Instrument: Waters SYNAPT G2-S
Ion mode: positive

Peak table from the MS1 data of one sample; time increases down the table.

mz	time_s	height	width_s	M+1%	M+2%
540.268	662	5.0e2	6	-	-
462.193	663	6.8e2	3	-	-
474.181	663	6.0e2	43	-	-
528.194	663	5.5e2	6	-	-
523.228	663	5.5e2	7	-	-
653.305	663	5.0e2	10	-	-
741.373	663	1.0e3	7	-	-
439.133	663	6.2e2	10	-	-
418.148	663	5.1e2	16	-	-
416.148	663	1.1e3	14	-	-
556.235	663	1.0e3	8	-	-
768.388	663	7.7e2	20	-	-
723.348	664	7.9e2	7	-	-
480.216	664	6.5e2	8	-	-
528.184	664	6.4e2	7	-	-
330.097	664	5.1e2	8	-	-
381.160	664	5.1e2	17	-	-
638.308	664	5.0e2	7	-	-
200.088	667	6.8e2	33	-	-
772.338	667	6.1e2	25	-	-
510.244	667	5.4e2	20	-	-
615.196	668	5.7e2	14	-	-
616.249	668	5.5e2	24	-	-
761.204	668	8.5e2	31	-	-
260.089	668	5.0e2	20	-	-
392.151	668	4.9e2	5	-	-
643.256	669	1.0e3	12	-	-
347.125	669	7.5e2	10	-	-
363.151	669	6.8e2	26	-	-
310.123	669	4.9e2	13	-	-
685.182	669	9.6e2	8	-	-
467.219	669	6.0e2	10	-	-
778.336	669	5.4e2	5	-	-
470.197	669	5.1e2	11	-	-
489.197	669	9.4e2	14	-	-
251.035	669	7.3e2	6	-	-
460.216	669	6.9e2	11	-	-
378.157	669	6.6e2	17	-	-
135.078	669	6.5e2	25	-	-
982.256	669	6.1e2	11	-	-
581.287	669	5.4e2	1	-	-
752.221	669	7.8e2	47	-	-
412.211	669	6.6e2	26	-	-
745.342	669	6.0e2	7	-	-
309.003	669	5.9e2	13	-	-
610.174	670	9.1e2	6	-	-
838.425	670	6.9e2	24	-	-
276.086	670	6.6e2	10	-	-
675.298	670	5.3e2	3	-	-
610.801	670	7.2e2	3	-	-
297.139	670	6.7e2	16	-	-
742.365	670	6.4e2	16	-	-
241.267	670	6.1e2	11	-	-
405.161	670	5.9e2	8	-	-
554.281	670	5.8e2	4	-	-
768.390	671	8.9e2	13	-	-
860.406	671	8.7e2	12	-	-
418.162	671	7.0e2	57	-	-
374.137	671	6.6e2	27	-	-
763.356	671	6.4e2	4	-	-
170.975	671	5.7e2	31	-	-
363.157	672	6.7e2	4	-	-
595.246	672	5.3e2	4	-	-
174.073	672	9.0e2	5	-	-
528.188	672	8.8e2	17	-	-
523.227	672	6.9e2	4	-	-
128.069	672	5.6e2	40	-	-
205.030	672	5.4e2	17	-	-
542.204	672	5.1e2	5	-	-
980.258	672	7.0e2	61	-	-
833.396	672	6.6e2	4	-	-
686.231	672	5.9e2	19	-	-
328.114	672	5.5e2	17	-	-
440.196	672	5.2e2	4	-	-
790.371	673	6.3e2	12	-	-
449.189	673	6.0e2	10	-	-
452.198	673	9.8e2	25	-	-
723.353	673	7.6e2	31	-	-
545.216	673	6.7e2	21	-	-
706.329	673	5.5e2	3	-	-
701.308	674	8.2e2	8	-	-
463.184	674	6.7e2	10	-	-
741.294	674	6.1e2	25	-	-
472.167	674	6.1e2	16	-	-
503.207	674	5.3e2	10	-	-
480.214	674	7.9e2	11	-	-
540.270	674	7.4e2	20	-	-
261.074	674	7.1e2	26	-	-
504.190	674	6.1e2	10	-	-
254.117	674	6.1e2	23	-	-
483.247	674	5.9e2	18	-	-
451.708	674	5.8e2	14	-	-
595.254	674	5.6e2	2	-	-
794.386	674	5.3e2	16	-	-
542.209	675	8.5e2	10	-	-
670.259	675	7.3e2	22	-	-
159.044	675	7.1e2	9	-	-
631.266	675	6.7e2	10	-	-
468.733	675	6.0e2	15	-	-
646.321	675	5.6e2	14	-	-
612.177	675	5.2e2	5	-	-
575.285	676	7.8e2	18	-	-
356.930	676	7.7e2	8	-	-
838.416	676	6.7e2	10	-	-
246.075	676	5.7e2	18	-	-
398.120	676	5.4e2	8	-	-
155.086	676	5.1e2	14	-	-
345.081	676	4.9e2	15	-	-
573.228	677	6.7e2	20	-	-
621.278	677	6.6e2	13	-	-
391.163	677	6.1e2	11	-	-
702.303	677	5.8e2	15	-	-
507.211	677	5.7e2	8	-	-
595.285	677	5.5e2	7	-	-
433.173	677	5.5e2	6	-	-
550.231	677	5.2e2	5	-	-
812.409	678	7.7e2	11	-	-
578.245	678	7.1e2	20	-	-
576.260	678	7.0e2	13	-	-
551.258	678	6.1e2	5	-	-
427.146	678	5.9e2	20	-	-
378.159	678	5.6e2	13	-	-
226.999	678	5.4e2	29	-	-
453.180	678	9.8e2	15	-	-
516.233	678	6.3e2	14	-	-
278.097	678	6.0e2	26	-	-
630.265	679	1.0e3	10	-	-
471.170	679	1.0e3	20	-	-
547.905	679	8.6e2	7	-	-
495.739	679	8.0e2	12	-	-
418.145	679	6.2e2	12	-	-
670.330	679	5.9e2	10	-	-
762.201	679	5.8e2	9	-	-
487.493	679	5.7e2	5	-	-
156.959	681	5.7e2	25	-	-
560.214	681	5.7e2	8	-	-
567.274	681	5.2e2	16	-	-
648.277	681	1.0e3	14	-	-
505.224	681	8.6e2	4	-	-
631.258	681	7.6e2	8	-	-
599.223	681	7.3e2	13	-	-
560.236	681	7.1e2	4	-	-
518.167	681	6.9e2	14	-	-
611.302	681	5.7e2	9	-	-
687.188	681	5.5e2	23	-	-
279.128	681	5.5e2	13	-	-
719.311	681	5.4e2	13	-	-
506.267	681	5.2e2	52	-	-
556.231	682	8.8e2	26	-	-
361.134	682	8.5e2	6	-	-
295.123	682	8.4e2	19	-	-
504.252	682	7.8e2	11	-	-
811.411	682	6.2e2	11	-	-
297.138	682	5.8e2	24	-	-
524.216	682	9.5e2	17	46	-
444.174	682	8.7e2	7	-	-
290.099	682	6.1e2	17	-	-
581.281	682	5.6e2	4	-	-
674.303	683	9.6e2	5	-	-
242.279	683	7.0e2	57	-	-
531.258	683	6.0e2	9	-	-
233.043	683	5.2e2	43	-	-
136.060	683	7.5e2	5	-	-
503.208	683	6.0e2	10	-	-
347.127	683	5.8e2	9	-	-
324.140	684	1.0e3	4	-	-
850.152	684	5.8e2	5	-	-
374.135	684	5.5e2	7	-	-
789.373	684	8.0e2	5	-	-
462.178	684	6.9e2	20	-	-
474.178	684	6.7e2	7	-	-
507.209	684	5.0e2	8	-	-
410.176	684	4.9e2	10	-	-
434.191	685	6.2e2	4	-	-
578.250	686	6.0e2	10	-	-
163.039	687	9.0e2	5	-	-
564.253	687	7.0e2	4	-	-
603.277	687	6.6e2	16	-	-
324.151	689	7.0e2	6	-	-
361.135	689	7.0e2	11	-	-
554.279	689	5.2e2	14	-	-
523.236	689	7.5e2	42	-	-
437.196	689	7.3e2	6	-	-
982.258	689	7.2e2	3	-	-
392.151	689	5.4e2	6	-	-
981.251	689	6.5e2	12	-	-
234.092	689	5.8e2	3	-	-
565.260	690	5.8e2	14	-	-
396.184	690	5.4e2	6	-	-
789.372	690	6.8e2	2	-	-
675.189	690	6.6e2	4	-	-
405.158	690	6.4e2	4	-	-
575.280	690	6.0e2	4	-	-
839.423	690	5.3e2	18	-	-
510.245	690	8.1e2	6	-	-
812.411	690	6.7e2	7	-	-
412.211	690	6.2e2	15	-	-
635.295	690	6.1e2	10	-	-
436.199	690	5.4e2	12	-	-
338.153	691	7.8e2	6	-	-
